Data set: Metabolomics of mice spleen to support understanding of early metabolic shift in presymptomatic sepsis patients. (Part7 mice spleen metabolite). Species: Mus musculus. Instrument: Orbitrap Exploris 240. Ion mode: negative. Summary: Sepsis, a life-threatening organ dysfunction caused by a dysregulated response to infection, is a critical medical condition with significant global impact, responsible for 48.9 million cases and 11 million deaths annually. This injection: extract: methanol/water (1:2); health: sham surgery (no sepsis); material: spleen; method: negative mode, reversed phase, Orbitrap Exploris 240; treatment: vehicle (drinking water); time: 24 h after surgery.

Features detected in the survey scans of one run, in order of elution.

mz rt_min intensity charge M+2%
213.017 1.26 5.5e4 - -
209.067 1.27 3.8e5 - -
194.103 1.27 3.0e5 - -
119.035 1.27 2.4e5 - -
247.041 1.27 2.4e5 1 -
300.076 1.27 1.9e5 - -
88.040 1.27 1.4e5 - -
101.024 1.27 1.3e5 - -
287.148 1.27 1.2e5 - -
159.078 1.27 9.9e4 - -
71.014 1.27 8.5e4 - -
161.046 1.27 7.8e4 - -
385.147 1.27 7.4e4 - -
415.157 1.27 6.1e4 - -
316.026 1.27 6.1e4 - -
209.908 1.27 6.0e4 - -
256.050 1.27 6.0e4 - -
185.057 1.27 5.9e4 - -
308.099 1.28 4.2e5 1 -
230.126 1.28 2.8e5 - -
113.989 1.28 6.8e4 - -
303.921 1.29 3.8e5 - -
267.944 1.29 2.8e5 - -
305.918 1.29 2.5e5 - -
350.071 1.29 2.5e5 1 -
155.874 1.29 2.5e5 - -
244.877 1.29 1.8e5 - -
236.078 1.29 1.8e5 - -
125.873 1.29 1.7e5 - -
157.872 1.29 1.7e5 - -
246.874 1.29 1.3e5 - -
116.035 1.29 1.1e5 - -
157.845 1.29 9.7e4 - -
269.942 1.29 8.9e4 - -
159.842 1.29 7.8e4 - -
234.056 1.29 7.0e4 - -
277.973 1.29 5.2e4 - -
164.836 1.30 2.9e5 - -
215.869 1.30 2.6e5 - -
135.902 1.30 2.4e5 - -
197.808 1.30 2.2e5 - -
195.811 1.30 1.9e5 - -
333.932 1.30 1.7e5 - -
217.866 1.30 1.5e5 - -
205.840 1.30 1.4e5 - -
329.948 1.30 1.4e5 - -
127.870 1.30 1.3e5 - -
207.837 1.30 1.3e5 - -
257.819 1.30 1.2e5 - -
219.846 1.30 1.1e5 - -
255.822 1.30 1.1e5 - -
335.929 1.30 1.0e5 - -
183.848 1.30 9.8e4 - -
199.805 1.30 9.8e4 - -
293.971 1.30 9.0e4 - -
331.945 1.30 8.9e4 - -
299.073 1.30 8.4e4 - -
339.898 1.30 7.1e4 - -
221.843 1.30 6.9e4 - -
174.088 1.30 6.8e4 - -
164.039 1.30 6.4e4 - -
163.847 1.30 6.0e4 - -
306.083 1.30 5.9e4 - -
158.847 1.30 5.7e4 - -
297.955 1.30 5.6e4 - -
209.834 1.30 5.5e4 - -
177.913 1.30 5.3e4 - -
341.895 1.30 5.1e4 - -
275.908 1.32 3.4e5 - -
237.934 1.32 1.8e5 - -
207.045 1.32 1.4e5 - -
82.954 1.32 1.3e5 - -
247.963 1.32 1.0e5 - -
84.951 1.32 5.2e4 - -
308.971 1.32 5.2e4 - -
257.072 1.33 3.5e5 - -
149.046 1.33 9.4e4 - -
110.985 1.34 4.2e5 - -
396.163 1.34 2.3e5 - -
220.083 1.34 2.0e5 1 -
377.049 1.34 1.7e5 - -
366.152 1.34 1.5e5 - -
299.938 1.34 1.5e5 - -
266.088 1.34 1.3e5 - -
269.927 1.34 1.3e5 - -
284.947 1.34 1.1e5 - -
263.961 1.34 9.9e4 - -
271.924 1.34 8.4e4 - -
301.935 1.34 8.2e4 - -
310.895 1.34 8.1e4 - -
279.945 1.34 8.1e4 - -
152.996 1.34 7.7e4 - -
313.881 1.34 6.4e4 - -
344.947 1.34 5.5e4 - -
311.884 1.35 4.3e5 - -
152.002 1.35 4.3e5 - -
422.107 1.35 3.1e5 - -
274.919 1.35 1.6e5 - -
345.864 1.35 1.4e5 - -
347.861 1.35 1.3e5 - -
283.939 1.35 1.0e5 - -
254.986 1.35 8.0e4 - -
312.893 1.35 6.7e4 - -
369.898 1.35 6.2e4 - -
368.059 1.36 4.4e5 1 -
262.105 1.36 3.8e5 - -
110.976 1.36 1.5e5 - -
217.902 1.37 2.9e5 - -
179.928 1.37 2.5e5 - -
274.152 1.37 2.0e5 - -
288.132 1.37 1.9e5 - -
189.957 1.37 1.8e5 - -
348.859 1.37 1.7e5 - -
157.037 1.37 1.2e5 - -
274.070 1.37 1.1e5 - -
181.925 1.37 9.1e4 - -
225.934 1.37 8.1e4 - -
238.093 1.37 7.8e4 - -
235.963 1.37 6.8e4 - -
264.109 1.37 5.2e4 - -
304.870 1.38 1.5e5 1 -
339.838 1.38 1.2e5 1 36
270.121 1.38 1.1e5 - -
256.955 1.38 8.5e4 - -
128.878 1.38 8.1e4 - -
170.833 1.38 8.1e4 - -
170.871 1.38 8.0e4 - -
349.868 1.38 7.1e4 - -
166.029 1.38 6.4e4 - -
249.079 1.38 5.8e4 - -
168.836 1.38 5.5e4 - -
172.868 1.38 5.4e4 - -
180.900 1.38 5.1e4 - -
206.103 1.39 3.7e5 - -
105.019 1.39 3.6e5 - -
215.160 1.39 3.5e5 - -
313.953 1.39 2.8e5 - -
146.082 1.39 2.3e5 - -
315.950 1.39 1.9e5 1 -
136.863 1.39 1.7e5 - -
152.120 1.39 1.6e5 - -
323.982 1.39 1.3e5 - -
126.881 1.39 1.0e5 - -
334.011 1.39 9.9e4 - -
136.910 1.39 7.7e4 - -
229.884 1.39 5.7e4 - -
277.976 1.39 5.1e4 - -
215.067 1.40 2.1e5 - -
187.861 1.40 7.6e4 - -
229.874 1.40 6.9e4 - -
185.845 1.40 6.8e4 - -
189.858 1.40 5.2e4 - -
343.995 1.43 1.9e5 1 -
259.023 1.43 1.2e5 - -
131.046 1.43 1.1e5 - -
321.966 1.43 8.1e4 - -
263.961 1.43 7.0e4 - -
75.009 1.43 6.9e4 - -
116.929 1.44 1.7e5 - -
285.990 1.44 5.7e4 - -
389.168 1.45 3.2e5 1 -
207.045 1.45 9.2e4 - -
243.062 1.45 8.8e4 - -
168.030 1.45 6.5e4 - -
88.040 1.46 2.5e5 - -
283.943 1.46 2.5e5 - -
173.009 1.46 2.5e5 1 -
351.105 1.46 2.2e5 - -
304.000 1.46 2.2e5 1 -
285.940 1.46 1.7e5 - -
115.088 1.46 1.3e5 - -
191.020 1.46 1.2e5 - -
259.003 1.46 9.2e4 - -
248.974 1.46 8.6e4 - -
300.006 1.46 8.6e4 - -
257.995 1.46 8.4e4 - -
276.114 1.46 7.6e4 - -
323.023 1.46 6.7e4 - -
274.105 1.47 3.5e5 - -
283.078 1.47 3.2e5 - -
220.083 1.47 2.3e5 1 -
260.089 1.47 2.1e5 - -
293.971 1.47 1.8e5 - -
417.917 1.47 1.8e5 1 -
119.035 1.47 1.6e5 - -
259.987 1.47 1.6e5 - -
160.062 1.47 1.4e5 - -
266.088 1.47 1.2e5 - -
267.994 1.47 9.4e4 - -
308.099 1.47 8.6e4 - -
101.024 1.47 6.6e4 - -
249.957 1.47 6.4e4 - -
295.968 1.47 6.2e4 - -
433.080 1.47 5.3e4 - -
308.971 1.48 8.2e4 - -
319.000 1.48 7.4e4 - -
239.930 1.48 6.5e4 - -
344.947 1.49 1.5e5 - -
346.944 1.49 1.0e5 - -
354.976 1.49 8.1e4 - -
